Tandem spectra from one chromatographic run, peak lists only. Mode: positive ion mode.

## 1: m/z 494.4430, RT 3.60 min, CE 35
* 71.0855   56
* 85.1014   61
* 89.0598   100
* 93.8841   41
* 146.0974   34
* 204.0142   33
* 224.0656   40
* 332.8192   35
* 338.8013   36
* 403.3587   38
* 468.4487   37

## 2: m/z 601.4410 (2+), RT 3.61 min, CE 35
* 126.5289   13
* 133.0861   64
* 134.0895   19
* 147.3354   13
* 147.3463   19
* 147.3555   47
* 147.3656   24
* 147.3752   14
* 160.2307   13
* 169.3241   12
* 173.4587   100
* 177.1120   25
* 196.6208   14
* 215.3531   16
* 387.0660   13
* 406.8200   14
* 530.6901   17
* 585.4537   26
* 603.4380   24
* 603.5453   32
* 703.9966   16
* 1035.3079   14

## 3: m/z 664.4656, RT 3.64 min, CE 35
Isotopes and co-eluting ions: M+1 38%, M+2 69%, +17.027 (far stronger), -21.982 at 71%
* 89.0597   17
* 133.0862   25
* 200.1683   10
* 207.2114   11
* 212.1684   11
* 233.1898   12
* 234.8144   11
* 237.9460   10
* 251.7869   10
* 254.2580   10
* 277.2168   12
* 452.7098   13
* 496.2717   19
* 552.3320   12
* 608.3986   11
* 664.4690   100

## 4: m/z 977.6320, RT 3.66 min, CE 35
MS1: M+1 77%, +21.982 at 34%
* 120.0810   47
* 154.9476   29
* 159.0915   42
* 192.1829   35
* 206.2471   37
* 366.9014   41
* 490.3613   41
* 573.6312   44
* 582.2934   100
* 596.3082   85
* 807.8094   44

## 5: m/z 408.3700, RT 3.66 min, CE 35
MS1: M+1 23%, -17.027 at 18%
* 64.0061   43
* 80.9479   47
* 81.9995   49
* 88.8761   46
* 89.0597   48
* 137.0967   60
* 195.1233   100
* 199.1054   53
* 373.3408   42
* 387.0038   46
* 391.3610   90
* 398.7487   51

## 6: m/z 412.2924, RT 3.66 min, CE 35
* 64.7239   6
* 70.1014   6
* 85.2563   7
* 85.7457   8
* 87.0441   17
* 173.4589   100
* 185.3712   7
* 231.2178   7
* 402.6004   7

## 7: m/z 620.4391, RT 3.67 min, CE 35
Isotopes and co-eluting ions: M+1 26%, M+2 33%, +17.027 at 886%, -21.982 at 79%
* 85.1223   16
* 89.0597   41
* 121.0649   29
* 133.0861   38
* 159.1445   13
* 233.1909   23
* 277.2168   30
* 287.2587   14
* 316.9135   15
* 364.9845   14
* 379.0001   15
* 390.4117   30
* 455.3287   26
* 603.4115   47
* 620.4422   100

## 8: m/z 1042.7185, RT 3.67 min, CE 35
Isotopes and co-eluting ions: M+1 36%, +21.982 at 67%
* 106.0358   19
* 107.1145   21
* 108.0692   21
* 114.0342   19
* 135.1178   26
* 142.9891   20
* 149.9714   22
* 177.7852   22
* 209.1806   25
* 323.8114   27
* 328.6739   31
* 335.8315   26
* 475.8679   28
* 611.3582   38
* 629.3665   95
* 729.4652   29
* 742.0497   28
* 758.3987   30
* 882.7040   31
* 1042.7284   100

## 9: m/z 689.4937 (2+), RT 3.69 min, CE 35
* 147.3441   20
* 147.3548   30
* 147.3634   35
* 147.3737   24
* 173.4581   100
* 184.0730   22
* 231.1706   31
* 245.1865   61
* 315.4012   15
* 419.3665   27
* 447.3579   35
* 461.3749   35
* 475.8522   15
* 557.6119   16
* 573.5500   18
* 578.4535   35
* 663.5476   19
* 691.4629   27
* 691.5322   81
* 691.5969   16
* 758.4553   15
* 1291.4910   16

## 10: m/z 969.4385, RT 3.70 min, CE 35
* 115.0310   53
* 194.0973   93
* 381.3763   95
* 488.1366   87
* 588.8867   89
* 701.1123   100

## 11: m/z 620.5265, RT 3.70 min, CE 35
* 89.0598   97
* 121.8950   32
* 133.0861   100
* 147.0806   40
* 172.8707   37
* 223.1119   39
* 227.2010   49
* 231.2541   35
* 233.1907   61
* 266.0402   39
* 277.2169   56
* 303.2291   32
* 390.4117   63
* 426.9019   33
* 578.9194   36
* 589.8915   39
* 593.7286   35
* 602.5696   51
* 603.4058   74

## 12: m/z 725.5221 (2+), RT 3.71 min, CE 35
* 133.0860   46
* 135.1169   15
* 140.8508   13
* 173.4547   58
* 173.4644   100
* 174.7664   14
* 175.4645   14
* 177.1124   22
* 179.6295   17
* 216.1435   17
* 235.4282   16
* 560.7482   19
* 757.8166   18
* 880.7199   20
* 1177.7839   20

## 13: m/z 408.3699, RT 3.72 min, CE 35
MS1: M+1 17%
* 75.8908   80
* 103.1010   70
* 152.9082   73
* 195.1235   100
* 256.3126   76
* 309.7652   69

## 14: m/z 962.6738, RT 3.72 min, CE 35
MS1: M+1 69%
* 107.8434   2
* 128.0689   3
* 163.1118   8
* 333.8217   4
* 415.1782   8
* 471.2382   7
* 527.3010   16
* 556.0741   4
* 576.7613   4
* 581.2395   8
* 637.3021   7
* 654.5306   4
* 655.8173   4
* 675.3530   7
* 693.3629   8
* 731.4178   7
* 749.4287   10
* 819.5217   4
* 962.6733   100

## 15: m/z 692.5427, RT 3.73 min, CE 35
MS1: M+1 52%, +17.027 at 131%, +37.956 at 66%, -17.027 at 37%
* 86.0964   100
* 121.0127   38
* 127.9675   44
* 134.8755   43
* 135.1164   44
* 147.8433   52
* 184.0740   70
* 197.1991   39
* 213.0466   38
* 215.8685   38
* 340.8386   46
* 447.4657   46
* 461.3763   48

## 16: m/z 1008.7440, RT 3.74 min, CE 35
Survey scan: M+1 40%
* 111.1332   55
* 121.0655   56
* 135.0171   63
* 211.8448   77
* 308.9622   93
* 324.9828   100
* 345.8290   83
* 412.6775   87
* 485.9551   87
* 488.4741   82
* 498.3894   91
* 502.9465   89
* 534.7717   89
* 564.3920   86
* 606.8264   92
* 680.2449   93
* 943.2470   96

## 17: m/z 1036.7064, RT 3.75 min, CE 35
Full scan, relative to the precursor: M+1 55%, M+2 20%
* 120.0808   11
* 133.0860   3
* 207.1130   9
* 235.1082   3
* 300.1349   5
* 318.1454   9
* 336.1546   3
* 354.1820   4
* 389.2198   10
* 417.2146   6
* 536.2885   6
* 546.2733   4
* 554.2980   4
* 564.2827   21
* 582.2934   100
* 596.3088   5
* 598.4573   4

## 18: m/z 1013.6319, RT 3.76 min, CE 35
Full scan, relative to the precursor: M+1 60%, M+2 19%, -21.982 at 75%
* 352.1645   2
* 398.1710   1
* 499.2175   1
* 519.3790   2
* 598.2866   2
* 604.2761   2
* 620.4410   6
* 666.4462   2
* 705.4922   1
* 721.4883   3
* 723.4700   2
* 745.3560   2
* 749.4842   2
* 767.4946   5
* 776.5327   1
* 820.5584   4
* 822.5363   1
* 848.5503   1
* 866.5629   13
* 969.6057   2
* 995.6207   1
* 1013.6306   100

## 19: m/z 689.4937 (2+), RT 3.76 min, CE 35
* 133.0862   17
* 147.3396   16
* 147.3495   27
* 147.3595   48
* 147.3698   20
* 147.3783   24
* 173.4626   100
* 184.0737   87
* 198.1383   15
* 231.1709   49
* 245.1858   17
* 279.2320   20
* 433.3814   43
* 461.3734   40
* 479.3857   24
* 515.0378   16
* 566.9859   17
* 578.4522   35
* 691.4651   49
* 691.5309   96
* 809.8464   17
* 991.1893   16

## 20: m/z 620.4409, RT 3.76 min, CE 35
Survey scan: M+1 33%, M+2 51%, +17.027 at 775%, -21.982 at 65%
* 76.9844   3
* 89.0597   10
* 121.0649   4
* 121.1016   4
* 122.8574   3
* 133.0863   6
* 165.0914   4
* 188.9684   3
* 227.2001   5
* 277.2165   5
* 491.2845   3
* 602.5715   5
* 603.4111   9
* 620.4428   100

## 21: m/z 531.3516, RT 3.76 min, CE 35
* 101.1285   13
* 113.9133   12
* 134.1522   14
* 140.8371   15
* 188.0723   13
* 197.9351   14
* 201.8411   14
* 284.1964   12
* 293.6920   13
* 513.4802   32
* 531.3502   100

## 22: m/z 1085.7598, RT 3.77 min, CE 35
* 108.8776   5
* 125.9192   6
* 134.8632   6
* 137.8349   8
* 144.8330   8
* 165.0527   7
* 197.0921   7
* 211.8020   8
* 293.0646   9
* 1040.1331   10
* 1085.7548   100

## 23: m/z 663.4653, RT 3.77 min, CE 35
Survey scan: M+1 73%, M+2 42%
* 158.9205   1
* 194.7821   1
* 274.1328   1
* 327.0800   3
* 383.1440   3
* 390.0217   1
* 426.6797   1
* 439.2058   4
* 473.1217   1
* 495.2691   6
* 551.3312   4
* 552.5867   1
* 607.3938   5
* 663.4691   100

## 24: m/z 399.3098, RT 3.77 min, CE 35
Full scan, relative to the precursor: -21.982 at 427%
* 71.0854   3
* 129.0546   3
* 165.8800   2
* 399.3094   100

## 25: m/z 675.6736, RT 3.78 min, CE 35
* 79.0142   44
* 89.0598   59
* 133.0861   100
* 142.1612   48
* 164.0027   45
* 292.7730   46
* 497.2898   50
* 559.7168   53
* 577.8071   50

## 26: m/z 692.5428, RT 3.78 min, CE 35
* 86.0965   100
* 90.9082   45
* 98.9543   43
* 184.0737   100
* 198.0735   45
* 311.8689   46
* 444.3730   51
* 554.9642   48
* 602.1492   44
* 692.5363   63

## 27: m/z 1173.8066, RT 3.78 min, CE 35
* 130.9407   3
* 133.8875   3
* 156.1481   3
* 260.1541   4
* 496.1145   4
* 512.7179   5
* 531.4785   4
* 578.5643   5
* 588.3655   5
* 1173.8064   100

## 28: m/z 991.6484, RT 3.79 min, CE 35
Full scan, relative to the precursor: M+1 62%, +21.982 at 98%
* 120.0807   20
* 172.0760   4
* 173.1285   4
* 207.1131   16
* 217.0975   4
* 231.1131   5
* 300.1345   8
* 318.1452   20
* 330.1815   4
* 354.1826   6
* 389.2197   12
* 417.2148   15
* 435.2253   4
* 447.2030   4
* 518.2773   5
* 536.2888   5
* 546.2725   6
* 554.2993   4
* 564.2825   36
* 578.2982   5
* 582.2934   100
* 596.3101   12

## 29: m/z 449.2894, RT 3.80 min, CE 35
* 71.0857   19
* 89.0599   17
* 90.9767   14
* 130.0850   14
* 333.3275   21
* 403.4080   20
* 431.4355   22
* 449.2922   100

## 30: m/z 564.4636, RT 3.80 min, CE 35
* 88.0913   28
* 89.0597   92
* 90.0480   27
* 95.0856   42
* 106.9230   28
* 133.0859   58
* 177.1124   46
* 252.2690   75
* 295.2271   67
* 341.9595   30
* 376.3960   40
* 378.3749   100
* 389.9174   30
* 390.3395   33
* 436.3811   33
* 546.4863   35

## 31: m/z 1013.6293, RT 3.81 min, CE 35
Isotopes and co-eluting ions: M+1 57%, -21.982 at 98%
* 352.1634   1
* 519.3762   1
* 598.2827   2
* 604.2739   2
* 606.4243   1
* 620.4389   5
* 666.4436   2
* 705.4931   1
* 721.4858   2
* 723.4678   1
* 745.3513   2
* 749.4824   1
* 753.4784   1
* 767.4908   5
* 776.5275   1
* 820.5538   4
* 822.5316   2
* 848.5444   2
* 866.5587   12
* 969.5995   2
* 995.6161   2
* 1013.6262   100

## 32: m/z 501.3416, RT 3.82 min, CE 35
* 82.8851   3
* 115.0397   3
* 118.8802   3
* 213.0618   3
* 301.6982   3
* 361.4426   4
* 407.1099   3
* 474.7505   4
* 501.3409   100

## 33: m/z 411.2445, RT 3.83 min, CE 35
* 112.1195   74
* 117.0795   72
* 119.8463   69
* 138.1332   68
* 274.9335   70
* 284.1739   69
* 286.2530   69
* 329.1780   100
* 388.2537   69
* 394.0371   71

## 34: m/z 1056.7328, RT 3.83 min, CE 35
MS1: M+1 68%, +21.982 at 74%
* 120.0810   15
* 169.1332   6
* 183.1129   8
* 187.1443   8
* 201.1234   6
* 282.1815   8
* 296.1974   10
* 302.1864   6
* 330.1823   6
* 368.3535   17
* 465.3705   16
* 475.4798   6
* 530.2952   6
* 532.4424   8
* 549.9590   6
* 550.4611   12
* 582.2955   14
* 592.3694   12
* 625.3715   17
* 643.3829   100
* 661.3932   77
* 891.6475   8

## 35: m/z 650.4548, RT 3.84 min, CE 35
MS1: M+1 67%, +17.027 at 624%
* 95.0854   7
* 101.9735   5
* 209.0247   5
* 269.0564   5
* 279.1362   5
* 283.1989   5
* 301.2172   6
* 476.8681   5
* 537.5668   5
* 650.4498   100

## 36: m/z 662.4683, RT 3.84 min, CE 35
* 89.0599   100
* 95.0856   85
* 191.0323   72
* 210.9981   70
* 225.9866   81
* 250.1443   79
* 275.9373   66
* 285.0239   76
* 301.0343   84
* 396.9507   75
* 437.1945   74
* 439.4358   76
* 484.0303   78

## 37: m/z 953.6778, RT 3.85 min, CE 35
* 104.1365   3
* 122.8866   3
* 127.1526   4
* 127.8413   4
* 133.0862   4
* 175.8425   4
* 177.1125   5
* 207.8576   5
* 322.1967   4
* 365.2252   4
* 562.4476   5
* 773.9142   4
* 773.9976   5
* 953.6766   100

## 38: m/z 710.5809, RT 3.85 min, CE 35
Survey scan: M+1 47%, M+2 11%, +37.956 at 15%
* 86.0971   87
* 118.0872   7
* 171.1508   5
* 185.1666   17
* 213.1618   16
* 217.1568   100
* 292.3026   6
* 308.2983   5
* 330.2422   16
* 336.2934   9
* 399.2650   6
* 421.3839   51
* 449.3790   54
* 453.3734   6
* 466.4055   11
* 467.3898   13
* 520.4529   6
* 538.4639   5
* 548.4477   12
* 566.4586   54
* 637.5329   18
* 665.5286   44

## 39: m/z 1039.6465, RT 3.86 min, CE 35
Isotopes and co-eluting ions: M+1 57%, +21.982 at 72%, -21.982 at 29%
* 120.0808   18
* 207.1130   4
* 235.1079   3
* 300.1357   3
* 318.1455   6
* 336.1544   2
* 364.1667   2
* 389.2202   6
* 417.2154   5
* 564.2832   14
* 582.2936   37
* 646.4560   8
* 692.4645   2
* 745.3559   2
* 747.5061   2
* 749.4864   3
* 793.5087   6
* 846.5696   3
* 874.5670   3
* 892.5787   12
* 1021.6335   3
* 1039.6464   100

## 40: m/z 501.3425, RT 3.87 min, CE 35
* 96.8898   3
* 132.8370   4
* 154.8701   3
* 227.1096   3
* 278.3278   3
* 279.0799   3
* 291.8287   3
* 319.1362   3
* 328.9586   3
* 364.8083   3
* 443.3362   3
* 501.3412   100

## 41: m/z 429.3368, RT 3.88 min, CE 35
* 69.9095   43
* 88.9480   47
* 95.0854   50
* 121.9552   47
* 155.1561   50
* 165.0911   100
* 243.8960   49
* 274.9420   49
* 316.9646   42
* 379.7861   44
* 411.3631   100

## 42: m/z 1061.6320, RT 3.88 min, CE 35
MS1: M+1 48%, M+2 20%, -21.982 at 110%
* 117.9570   2
* 117.9624   2
* 358.1376   1
* 400.1650   2
* 457.2070   1
* 567.3796   2
* 604.2769   3
* 668.4420   7
* 714.4473   2
* 753.4930   2
* 769.4904   3
* 771.4700   2
* 793.3566   2
* 797.4841   1
* 815.4948   7
* 868.5564   4
* 870.5381   1
* 896.5521   1
* 914.5620   13
* 1017.6062   1
* 1043.6215   2
* 1061.6315   100

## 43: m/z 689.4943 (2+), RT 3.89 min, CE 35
* 129.0965   9
* 133.0861   21
* 133.7091   13
* 173.4552   71
* 173.4651   80
* 188.0281   11
* 217.1548   41
* 315.7359   12
* 338.8564   12
* 388.0575   15
* 447.3965   26
* 475.3913   41
* 592.4725   27
* 607.5096   14
* 631.4097   25
* 691.4673   91
* 691.5244   100
* 916.5602   14
* 1153.4713   16

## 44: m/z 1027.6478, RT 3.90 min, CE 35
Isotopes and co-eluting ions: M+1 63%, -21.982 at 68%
* 352.1639   3
* 358.1377   1
* 402.2008   1
* 519.3785   1
* 612.2989   1
* 618.2906   2
* 620.4414   8
* 666.4468   3
* 705.4939   2
* 721.4885   3
* 723.4675   2
* 749.4823   2
* 759.3677   2
* 767.4942   6
* 790.5455   2
* 834.5732   3
* 862.5704   1
* 880.5781   13
* 983.6191   2
* 991.6276   1
* 1009.6384   2
* 1027.6464   100

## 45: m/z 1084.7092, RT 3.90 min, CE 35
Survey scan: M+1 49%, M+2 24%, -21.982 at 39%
* 120.0808   33
* 185.9476   3
* 207.1131   10
* 245.2835   3
* 249.1239   3
* 300.1346   5
* 318.1454   15
* 354.1832   4
* 389.2197   8
* 417.2147   12
* 465.2121   3
* 527.3792   4
* 546.2717   6
* 564.2835   24
* 582.2936   100
* 646.4590   4
* 684.9445   3
* 1039.6575   4

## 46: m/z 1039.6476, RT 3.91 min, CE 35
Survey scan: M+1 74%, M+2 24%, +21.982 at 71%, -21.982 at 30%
* 120.0808   8
* 207.1132   3
* 231.1126   2
* 300.1346   2
* 318.1460   3
* 389.2191   2
* 417.2138   3
* 527.3865   2
* 536.2885   2
* 546.2712   2
* 564.2827   10
* 582.2938   24
* 646.4572   7
* 793.5110   4
* 809.5002   2
* 846.5727   4
* 874.5731   2
* 892.5777   11
* 922.5830   2
* 968.5851   2
* 994.6334   3
* 1039.6442   100

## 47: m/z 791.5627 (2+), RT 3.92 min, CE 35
* 173.4585   100
* 173.4686   15
* 197.9082   8
* 212.9698   8
* 288.1887   8
* 312.1875   10
* 313.9409   10
* 334.4814   8
* 360.4140   10
* 519.5990   8
* 540.7813   8
* 597.0507   9
* 606.7181   9
* 636.9683   8
* 638.9288   9
* 732.4561   8
* 793.5675   84
* 794.5682   11
* 889.1431   9
* 971.2433   8
* 1031.9148   8
* 1380.5874   9

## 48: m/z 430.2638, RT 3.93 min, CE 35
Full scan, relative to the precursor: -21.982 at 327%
* 165.0918   41
* 195.2294   32
* 223.9334   28
* 248.8484   35
* 256.0369   34
* 288.1212   31
* 314.2942   30
* 317.3932   31
* 358.3090   100
* 375.0510   27

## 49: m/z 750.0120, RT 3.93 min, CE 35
* 86.0964   70
* 89.0598   77
* 95.0855   26
* 114.9824   29
* 118.9132   35
* 135.1290   34
* 138.0823   41
* 245.1861   100
* 378.7633   45
* 433.3803   48
* 461.3778   71
* 463.2520   50
* 618.6852   53

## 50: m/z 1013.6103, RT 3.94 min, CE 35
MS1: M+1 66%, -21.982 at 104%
* 474.3548   3
* 502.3505   4
* 519.3566   14
* 520.3597   15
* 535.2546   4
* 636.4148   10
* 637.4178   22
* 682.4210   14
* 683.4235   29
* 783.4835   9
* 784.4859   39
* 811.4921   6
* 812.4850   4
* 829.4913   11
* 830.4914   61
* 896.5692   3
* 897.5703   53
* 925.5652   4
* 942.5818   12
* 943.5757   100
* 996.6063   7

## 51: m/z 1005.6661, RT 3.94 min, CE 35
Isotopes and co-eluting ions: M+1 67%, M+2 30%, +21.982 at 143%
* 120.0808   22
* 172.0760   4
* 187.1447   5
* 188.1441   4
* 189.1028   3
* 207.1131   14
* 300.1348   7
* 318.1457   16
* 336.1731   4
* 403.2354   13
* 413.2235   5
* 431.2298   11
* 447.2030   4
* 465.2141   5
* 532.2940   4
* 550.3037   6
* 560.2875   8
* 564.2833   5
* 568.3144   6
* 578.2988   48
* 582.2933   14
* 596.3092   100

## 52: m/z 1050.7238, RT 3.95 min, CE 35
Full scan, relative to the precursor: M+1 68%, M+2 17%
* 120.0808   11
* 187.1443   4
* 188.1436   5
* 207.1130   7
* 217.0975   5
* 235.1080   4
* 300.1344   4
* 318.1447   13
* 403.2355   8
* 431.2296   7
* 447.2048   4
* 465.2148   4
* 550.3031   4
* 560.2900   4
* 564.2823   4
* 568.3158   3
* 578.2988   26
* 582.2930   19
* 596.3088   100

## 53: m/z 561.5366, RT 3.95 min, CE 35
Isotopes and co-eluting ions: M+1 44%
* 543.5259   8
* 561.5363   100

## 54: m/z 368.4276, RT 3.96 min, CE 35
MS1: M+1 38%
* 81.0671   2
* 82.0800   2
* 92.9709   1
* 167.8446   1
* 288.3392   1
* 368.4265   100

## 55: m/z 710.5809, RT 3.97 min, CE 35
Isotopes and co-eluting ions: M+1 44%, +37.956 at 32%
* 86.0971   100
* 118.0873   6
* 155.1190   4
* 171.1508   7
* 185.1666   11
* 213.1618   10
* 217.1568   91
* 292.3023   6
* 330.2425   12
* 336.2932   9
* 399.2651   7
* 403.3715   5
* 421.3839   55
* 449.3790   41
* 466.4046   5
* 467.3904   11
* 520.4513   6
* 548.4485   10
* 552.4426   13
* 566.4591   34
* 637.5323   12
* 665.5288   33

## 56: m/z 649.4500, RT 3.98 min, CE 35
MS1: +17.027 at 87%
* 86.7838   3
* 104.2687   2
* 118.7477   3
* 146.8106   3
* 157.1238   2
* 173.4554   13
* 173.4652   12
* 196.5815   3
* 649.4503   100

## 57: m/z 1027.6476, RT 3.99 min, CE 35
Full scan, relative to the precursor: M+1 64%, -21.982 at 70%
* 352.1650   1
* 356.1587   1
* 402.2005   1
* 437.2188   1
* 499.2191   1
* 519.3777   2
* 531.7164   1
* 584.2868   1
* 612.3032   1
* 618.2937   1
* 620.4414   3
* 634.4571   2
* 666.4463   1
* 705.4904   1
* 721.4886   2
* 749.4872   1
* 767.4974   3
* 781.5095   2
* 790.5429   1
* 834.5740   3
* 880.5786   10
* 1027.6470   100

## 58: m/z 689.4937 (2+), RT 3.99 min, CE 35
* 133.0858   12
* 147.3389   16
* 147.3478   20
* 147.3572   41
* 147.3673   22
* 147.3769   16
* 147.3867   14
* 151.9677   13
* 173.4597   100
* 185.1654   12
* 203.6756   13
* 212.3760   14
* 217.1549   74
* 271.2896   12
* 330.2385   19
* 447.3955   49
* 475.3905   89
* 493.3988   17
* 592.4697   52
* 663.5417   24
* 691.4657   38
* 691.5283   75

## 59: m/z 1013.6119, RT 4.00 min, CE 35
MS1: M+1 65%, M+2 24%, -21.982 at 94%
* 372.1914   1
* 464.2178   1
* 473.3510   1
* 501.3473   1
* 519.3573   3
* 535.2531   1
* 636.4152   4
* 681.4371   1
* 682.4207   5
* 783.4833   6
* 829.4885   10
* 896.5672   7
* 942.5731   15
* 1013.6097   100

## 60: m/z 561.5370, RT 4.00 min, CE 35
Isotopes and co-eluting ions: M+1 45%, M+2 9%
* 543.5259   8
* 561.5363   100

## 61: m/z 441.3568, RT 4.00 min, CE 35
* 71.0857   15
* 80.0752   15
* 89.0596   20
* 105.9438   15
* 249.9672   15
* 309.8444   14
* 377.0955   15
* 441.3566   100

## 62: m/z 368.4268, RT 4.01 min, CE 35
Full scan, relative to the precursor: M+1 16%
* 71.0855   1
* 85.1012   1
* 89.0598   1
* 90.0057   1
* 97.9512   1
* 114.1478   1
* 143.0002   1
* 268.2307   1
* 355.0484   1
* 368.4267   100

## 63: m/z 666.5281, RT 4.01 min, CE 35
* 82.0036   27
* 86.0964   57
* 87.0441   47
* 89.0598   100
* 133.0861   72
* 164.7991   27
* 206.1851   26
* 217.1548   33
* 221.1396   37
* 365.4370   32
* 382.2385   26
* 489.0720   28
* 585.2507   30
* 621.5796   32
* 652.4310   29

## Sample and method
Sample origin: Homo sapiens
Acquired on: Obitrap ID-X Tribrid
Time: 219 days post-mortem
Clinical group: deceased body donor
Method: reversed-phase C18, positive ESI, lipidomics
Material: tibial bone
Decomposition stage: Skeletonised
Dataset: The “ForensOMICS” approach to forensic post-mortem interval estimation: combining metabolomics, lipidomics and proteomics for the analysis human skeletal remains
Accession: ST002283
